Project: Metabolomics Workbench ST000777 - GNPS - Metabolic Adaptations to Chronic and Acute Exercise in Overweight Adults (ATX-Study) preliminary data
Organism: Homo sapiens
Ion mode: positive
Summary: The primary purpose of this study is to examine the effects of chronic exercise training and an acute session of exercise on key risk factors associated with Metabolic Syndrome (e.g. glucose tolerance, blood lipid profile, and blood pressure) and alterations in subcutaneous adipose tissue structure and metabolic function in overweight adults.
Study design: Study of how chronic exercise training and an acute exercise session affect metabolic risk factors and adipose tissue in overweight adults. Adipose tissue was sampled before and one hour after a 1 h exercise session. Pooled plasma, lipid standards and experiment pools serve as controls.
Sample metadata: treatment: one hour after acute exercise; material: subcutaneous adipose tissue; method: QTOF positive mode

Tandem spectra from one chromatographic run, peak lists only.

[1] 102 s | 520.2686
503.2428, 999 | 520.2661, 135 | 105.0712, 132 | 249.1072, 106 | 119.0890, 87 | 383.1723, 80 | 369.1684, 78 | 133.0665, 53 | 119.0819, 50 | 383.1948, 50

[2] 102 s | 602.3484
602.3515, 999 | 503.2379, 123 | 542.1795, 82 | 481.9591, 77 | 100.1145, 73 | 585.2977, 38 | 438.1952, 33 | 119.0898, 32 | 369.1643, 30 | 105.0757, 16 | 240.2608, 12

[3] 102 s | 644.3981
627.2657, 999 | 459.2873, 454 | 644.3943, 412 | 133.0857, 220 | 88.1111, 186 | 177.1063, 113 | 509.1758, 96

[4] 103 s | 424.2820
407.2523, 999 | 424.2808, 441 | 407.3390, 410 | 155.0109, 303 | 253.2493, 192 | 239.1484, 190 | 98.9794, 64

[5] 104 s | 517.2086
517.3715, 999 | 517.1990, 659 | 517.2204, 454 | 516.3966, 318 | 517.2629, 136 | 516.3356, 136 | 517.2902, 91 | 516.3685, 76 | 517.4106, 45

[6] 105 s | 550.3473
184.0746, 999 | 413.2011, 164 | 119.0900, 88 | 207.0246, 78

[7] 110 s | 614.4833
532.3371, 999 | 614.4829, 655 | 473.2648, 394 | 451.2209, 168 | 554.3134, 122 | 555.1694, 121 | 597.4529, 97 | 327.2912, 72 | 511.2211, 47

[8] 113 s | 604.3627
604.3601, 999 | 88.1146, 161 | 532.3386, 13

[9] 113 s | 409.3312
233.1416, 999 | 307.2305, 829 | 215.1490, 800 | 165.0874, 654 | 151.0757, 536 | 252.0460, 519 | 237.1543, 504 | 348.9896, 407 | 251.1539, 346 | 149.0230, 266 | 191.1000, 151 | 119.0869, 119

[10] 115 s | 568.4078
510.3562, 999 | 568.4091, 135 | 184.0736, 131 | 492.3453, 67

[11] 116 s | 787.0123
532.3360, 999 | 473.2641, 234 | 787.0079, 207 | 533.3410, 79

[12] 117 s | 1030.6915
1030.6904, 999 | 1019.7097, 138 | 510.3588, 67 | 532.3388, 38 | 1020.7244, 34 | 524.3760, 20 | 473.2624, 12 | 776.0239, 10 | 511.3604, 9 | 938.5731, 8 | 104.1082, 7
